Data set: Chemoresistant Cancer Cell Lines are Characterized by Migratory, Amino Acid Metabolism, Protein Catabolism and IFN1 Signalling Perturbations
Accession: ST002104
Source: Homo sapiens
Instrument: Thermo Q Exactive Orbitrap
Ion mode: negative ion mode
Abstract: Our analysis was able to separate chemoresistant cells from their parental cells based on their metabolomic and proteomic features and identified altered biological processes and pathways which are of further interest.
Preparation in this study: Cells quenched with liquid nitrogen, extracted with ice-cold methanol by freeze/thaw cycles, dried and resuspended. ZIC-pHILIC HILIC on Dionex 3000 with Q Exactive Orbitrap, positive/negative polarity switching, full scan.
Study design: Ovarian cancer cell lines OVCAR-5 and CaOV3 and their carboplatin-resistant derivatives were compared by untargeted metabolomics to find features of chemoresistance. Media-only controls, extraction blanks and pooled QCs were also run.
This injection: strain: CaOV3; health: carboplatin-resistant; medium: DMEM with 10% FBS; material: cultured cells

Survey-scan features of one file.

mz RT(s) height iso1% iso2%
658.3198 442 1.6e6 - -
470.0270 442 1.5e6 36 52
298.1556 442 1.3e6 - -
546.9899 442 8.0e5 - -
364.9924 442 7.4e5 - -
272.0171 442 6.2e5 - -
547.9909 443 1.1e6 - -
547.4884 443 9.0e5 - -
1094.9884 443 8.3e5 - -
657.3166 445 4.2e6 - -
883.4855 445 9.2e5 53 19
196.8665 447 3.8e6 - -
105.9356 447 3.2e6 - -
285.7991 447 2.2e6 - -
374.7317 447 1.1e6 - -
218.8281 447 9.1e5 - -
194.8683 448 4.0e6 - -
283.8009 448 1.7e6 - -
390.6996 448 1.0e6 - -
481.6298 448 8.1e5 - -
396.6934 448 8.1e5 - -
372.7336 448 6.0e5 - -
392.6975 449 2.1e6 - -
394.6954 449 1.7e6 - -
487.3051 449 9.2e5 - -
483.6282 449 8.2e5 - -
581.5263 450 8.5e5 - -
583.5241 450 7.6e5 - -
488.5981 450 7.1e5 - -
579.5282 450 5.7e5 - -
147.0661 451 2.1e6 - -
492.5938 451 2.0e6 7 -
490.5958 451 1.8e6 - -
496.5890 451 5.9e5 - -
210.8822 452 7.2e5 - -
138.0559 452 6.1e5 - -
246.0075 453 7.4e5 - -
89.0242 455 4.7e6 - -
217.8498 455 1.5e6 - -
585.2034 455 1.5e6 31 -
306.7824 455 8.5e5 - -
208.8840 455 6.9e5 - -
589.1989 455 6.8e5 - -
189.8372 455 6.5e5 - -
405.6588 456 3.1e6 - -
219.8477 456 1.9e6 - -
494.5918 456 1.3e6 - -
565.5584 456 1.0e6 - -
137.0355 456 7.1e5 - -
308.7805 457 1.4e6 - -
221.8453 457 8.3e5 - -
310.7783 458 7.7e5 - -
191.0824 459 1.3e6 16 -
248.0231 459 1.1e6 - -
267.0904 459 5.9e5 - -
563.5603 460 1.3e6 - -
478.6237 460 9.0e5 - -
89.0243 463 4.8e6 - -
87.0448 465 2.9e6 - -
345.1262 465 2.6e6 22 -
344.1296 465 5.8e5 - -
177.0225 466 2.9e6 - -
150.0558 466 2.8e6 - -
399.6653 466 2.3e6 - -
265.9648 466 2.1e6 11 82
144.0300 466 1.9e6 - -
176.0563 466 1.7e6 - -
387.1769 466 1.3e6 28 -
561.5623 466 1.0e6 - -
407.6565 466 9.2e5 - -
281.0876 466 7.2e5 - -
247.9990 467 8.6e5 - -
337.1404 467 6.7e5 - -
399.2132 468 6.2e5 - -
514.3249 469 3.3e6 - -
613.3883 469 2.5e6 41 12
89.0243 470 5.0e6 - -
474.6278 470 4.7e6 7 -
87.0449 470 4.4e6 - -
472.6298 470 4.1e6 - -
248.1502 470 8.6e5 - -
523.2869 470 7.7e5 - -
186.1497 471 3.9e6 12 -
255.0885 471 2.3e6 17 -
675.3887 471 1.4e6 40 -
160.0977 473 2.3e6 10 -
204.0875 474 1.8e6 - -
476.6258 476 2.5e6 - -
515.3274 476 9.7e5 - -
470.6318 477 1.6e6 - -
479.1961 478 2.2e6 30 -
330.6622 478 1.1e6 - -
238.7562 478 1.0e6 - -
133.9915 478 8.6e5 - -
334.6573 478 7.5e5 - -
203.0018 480 1.6e6 - -
332.6595 482 1.3e6 - -
89.0242 484 4.9e6 - -
164.0352 485 7.8e5 - -
252.0875 488 2.8e6 15 -
154.0144 489 8.7e5 - -
328.6645 489 5.8e5 - -
103.0399 490 2.7e6 - -
192.0334 490 9.4e5 - -
89.0242 492 4.8e6 - -
204.0663 492 3.3e6 12 -
96.9354 492 1.7e6 - -
98.9336 496 9.8e5 - -
186.0405 496 7.0e5 - -
188.0350 496 6.9e5 - -
212.8000 498 2.0e6 - -
161.0454 498 7.7e5 - -
214.7978 499 2.5e6 - -
218.0677 499 8.8e5 - -
293.7701 499 6.0e5 - -
208.9183 503 8.4e5 - -
210.9158 503 7.2e5 - -
87.0085 504 2.4e6 - -
216.7953 505 1.6e6 - -
389.6911 506 1.1e6 - -
291.0984 506 9.2e5 - -
384.6998 507 6.3e5 - -
160.0613 511 2.7e6 8 -
316.0014 512 2.0e6 15 -
259.1196 512 6.3e5 - -
240.0853 515 8.2e5 - -
387.6933 517 5.0e6 - -
132.0123 517 4.3e6 7 5
317.9992 517 1.7e6 - -
297.7658 517 6.5e5 - -
281.0987 518 2.4e6 12 -
318.7238 518 1.2e6 - -
445.1988 518 9.3e5 - -
244.0994 519 5.8e5 - -
570.2119 523 3.7e6 33 14
405.0105 523 1.2e6 - -
273.8395 523 7.4e5 - -
275.8373 524 9.5e5 - -
117.0343 524 9.3e5 - -
196.0725 525 1.7e6 12 -
364.7700 525 8.3e5 - -
407.0074 526 9.7e5 19 -
175.0471 526 2.0e6 - -
353.0962 526 1.5e6 - -
373.0832 526 1.3e6 - -
473.8338 526 6.1e5 - -
273.1242 527 9.3e5 22 -
413.0232 528 1.4e6 21 49
203.8691 533 5.9e5 - -
144.0300 536 1.9e6 - -
242.0125 536 6.0e5 - -
118.8968 537 2.2e6 - -
203.0672 537 1.2e6 - -
171.0409 537 9.8e5 - -
296.0998 537 7.8e5 - -
277.0172 539 1.3e6 26 -
187.8662 540 2.8e6 - -
288.1088 540 7.8e5 - -
295.7683 541 9.6e5 - -
194.0456 541 7.1e5 - -
133.0504 541 5.8e5 - -
214.7977 543 2.9e6 - -
212.8000 543 2.1e6 - -
216.7952 543 1.5e6 - -
238.7563 543 9.3e5 - -
334.6573 543 8.3e5 - -
144.0664 544 2.4e6 10 -
315.7731 544 7.6e5 - -
226.8406 545 9.7e5 - -
326.1242 546 4.0e6 17 -
228.8386 546 1.0e6 - -
317.7710 546 1.0e6 - -
166.0542 546 4.2e6 - -
332.6595 546 1.3e6 - -
330.6621 546 1.2e6 - -
146.9081 546 8.2e5 - -
235.0720 547 7.4e5 - -
88.0402 547 6.9e5 - -
148.0072 555 8.1e5 - -
191.0753 556 7.3e5 - -
489.3024 557 6.1e5 - -
487.3050 558 1.6e6 - -
209.9497 558 1.5e6 - -
190.0178 558 9.9e5 - -
191.9837 559 2.7e6 - -
193.9819 559 1.2e6 - -
211.9475 559 1.2e6 - -
200.9840 559 8.9e5 - -
307.8483 559 6.3e5 - -
514.3246 560 4.2e6 - -
216.0874 560 1.2e6 - -
142.0507 561 2.4e6 10 -
618.3531 561 1.9e6 30 10
292.1400 562 3.5e6 - -
309.8459 562 9.6e5 - -
185.1054 562 7.0e5 27 -
311.8434 562 6.4e5 - -
159.0296 564 6.2e5 - -
587.2009 567 1.8e6 - -
589.1995 567 8.5e5 - -
189.8644 567 7.4e5 - -
185.8680 568 3.2e6 - -
209.8275 568 2.8e6 - -
585.2032 568 1.6e6 - -
176.0714 568 6.3e5 - -
214.7978 569 1.7e6 - -
212.8000 569 1.1e6 - -
332.6594 569 7.6e5 - -
330.6622 569 7.0e5 - -
410.0865 570 1.0e6 - -
216.7952 570 9.4e5 - -
740.4948 573 1.7e6 - -
425.1199 573 1.4e6 20 -
515.3273 573 1.2e6 24 -
164.0942 575 1.3e6 - -
677.4960 575 1.0e6 - -
244.0655 575 9.3e5 - -
306.0576 576 3.7e6 13 -
293.1432 576 7.4e5 - -
199.0722 576 6.8e5 - -
103.0399 577 1.5e6 - -
276.7988 577 1.4e6 - -
340.9603 577 6.5e5 - -
329.1504 579 1.4e6 17 -
341.0793 579 1.4e6 - -
164.0600 579 1.4e6 - -
404.1304 579 7.2e5 - -
279.0385 579 6.9e5 - -
345.0664 580 1.4e6 - -
204.0639 580 1.4e6 - -
278.7969 580 8.9e5 - -
347.0652 580 6.6e5 - -
342.9581 580 6.0e5 - -
147.0449 581 4.3e6 11 -
174.0986 581 2.1e6 - -
244.0049 581 2.0e6 - -
165.0692 581 1.1e6 - -
265.9650 581 1.0e6 - -
350.9026 581 8.4e5 - -
248.0536 581 8.3e5 - -
352.9002 581 8.1e5 - -
333.0936 581 6.4e5 - -
351.1319 582 1.7e6 24 -
89.0128 582 7.9e5 - -
555.1426 582 7.0e5 - -
246.0025 583 1.1e6 - -
616.4070 583 7.6e5 - -
393.0638 583 5.8e5 - -
217.0826 584 2.2e6 - -
391.0686 584 8.0e5 - -
358.0766 584 7.8e5 - -
274.8008 585 1.1e6 - -
346.8216 585 9.4e5 - -
410.1554 585 8.1e5 - -
229.7906 585 6.7e5 - -
315.0961 585 7.5e5 - -
741.4968 585 7.1e5 - -
245.0777 586 9.4e5 - -
301.0564 586 6.7e5 - -
257.8892 587 2.1e6 - -
374.1204 587 1.4e6 - -
258.0788 589 1.8e6 - -
89.0140 590 1.9e6 - -
214.7978 591 2.4e6 - -
348.8198 592 1.4e6 - -
89.0335 593 3.8e6 - -
259.8873 593 2.0e6 - -
187.0595 593 1.1e6 - -
187.0190 593 8.1e5 - -
216.7954 594 1.5e6 - -
640.3821 594 6.6e5 - -
323.6943 594 5.9e5 - -
332.6598 594 9.7e5 - -
370.7818 594 6.4e5 - -
128.0535 595 1.1e6 - -
639.3780 596 1.6e6 - -
238.7561 598 1.3e6 - -
455.7185 598 8.4e5 - -
206.8358 598 6.6e5 - -
284.9402 599 1.6e6 - -
330.6622 599 1.0e6 - -
128.0247 600 2.6e6 - -
212.8001 600 1.5e6 - -
407.7951 600 1.1e6 - -
403.7988 600 9.0e5 - -
327.8270 600 6.0e5 - -
334.6575 601 6.8e5 - -
128.0540 602 1.9e6 - -
187.0709 602 1.0e6 - -
128.0202 603 1.9e6 - -
187.0242 603 1.4e6 - -
286.9380 603 1.3e6 - -
187.0137 603 9.9e5 - -
452.3319 603 5.8e5 - -
114.0242 604 1.2e6 - -
390.1334 604 7.8e5 - -
321.6964 604 6.4e5 - -
292.7499 604 5.9e5 - -
89.0146 604 4.6e6 - -
452.0661 604 7.6e5 - -
339.1227 604 6.7e5 - -
133.0311 605 7.3e5 - -
357.8205 605 5.7e5 - -
115.0202 606 3.8e6 - -
364.7876 606 2.0e6 - -
89.0102 607 1.3e6 - -
146.0531 607 1.1e6 - -
89.0445 607 7.1e5 - -
88.6005 607 6.7e5 - -
187.0644 608 9.1e5 - -
535.2894 609 8.9e5 - -
127.9976 609 6.0e5 - -
368.7836 610 2.3e6 - -
418.8427 610 1.9e6 - -
275.0879 610 8.3e5 - -
366.7855 611 3.3e6 - -
279.8510 611 3.2e6 - -
179.9551 612 2.8e6 - -
457.7167 612 9.5e5 - -
220.1188 614 1.7e6 - -
219.0774 614 1.5e6 - -
333.9069 614 1.4e6 - -
229.9830 614 8.8e5 - -
188.0605 614 4.4e6 - -
91.0399 614 2.3e6 - -
422.8395 614 1.2e6 - -
806.5388 614 9.7e5 - -
281.1117 614 7.3e5 - -
420.8405 615 2.6e6 - -
266.8894 615 2.2e6 - -
227.9855 615 1.4e6 - -
201.0379 616 2.3e6 - -
144.9752 616 2.1e6 - -
412.1273 616 1.5e6 - -
186.9224 616 1.4e6 - -
291.1813 616 1.4e6 - -
88.6014 616 1.3e6 - -
89.4501 616 1.2e6 - -
318.9161 616 1.1e6 - -
170.0797 616 9.6e5 - -
221.8114 616 8.8e5 - -
261.1817 616 7.6e5 - -
221.7890 616 7.4e5 - -
227.0047 617 2.6e6 - -
268.8878 617 2.3e6 - -
173.0064 617 1.2e6 - -
137.1042 618 3.5e6 - -
129.0167 618 2.8e6 - -
310.0966 618 7.2e5 - -
221.0118 619 2.7e6 - -
322.0411 619 2.0e6 - -
131.0851 620 1.1e6 - -
116.0352 620 1.0e6 - -
390.1332 620 1.0e6 - -
348.8205 620 1.0e6 - -
132.0915 620 8.4e5 - -
320.0436 621 2.0e6 - -
168.9564 621 1.1e6 - -
235.0392 622 1.3e6 - -
89.0035 622 1.3e6 - -
146.0535 622 1.3e6 - -
125.0009 622 8.4e5 - -
240.0485 623 4.5e6 - -
470.0232 623 9.6e5 - -
92.0673 623 8.9e5 - -
318.7240 623 8.2e5 - -
128.0600 624 1.7e6 - -
128.0715 625 2.2e6 - -
320.0026 625 2.1e6 - -
339.1224 625 1.8e6 - -
327.8272 626 1.6e6 - -
112.9855 626 1.1e6 - -
582.1108 626 1.1e6 - -
134.0490 626 8.7e5 - -
580.3712 627 2.7e6 - -
128.7724 627 1.6e6 - -
127.3033 627 1.5e6 - -
127.3070 628 2.5e6 - -
732.1324 628 1.7e6 - -
325.8294 628 1.6e6 - -
207.9674 628 1.4e6 - -
203.8438 628 9.1e5 - -
581.1079 629 4.2e6 - -
216.9675 629 1.1e6 - -
305.9004 629 8.0e5 - -
128.0144 630 4.1e6 - -
128.7694 630 2.6e6 - -
128.0724 630 2.4e6 - -
494.7290 630 1.2e6 - -
176.0557 630 1.0e6 - -
307.8985 630 7.0e5 - -
226.9368 631 1.9e6 - -
403.7983 632 3.9e6 - -
318.8616 632 3.6e6 - -
407.7946 632 3.3e6 - -
403.6608 632 2.2e6 - -
409.7923 632 1.0e6 - -
173.0567 632 9.0e5 - -
883.1564 632 8.1e5 - -
806.5383 632 7.4e5 - -
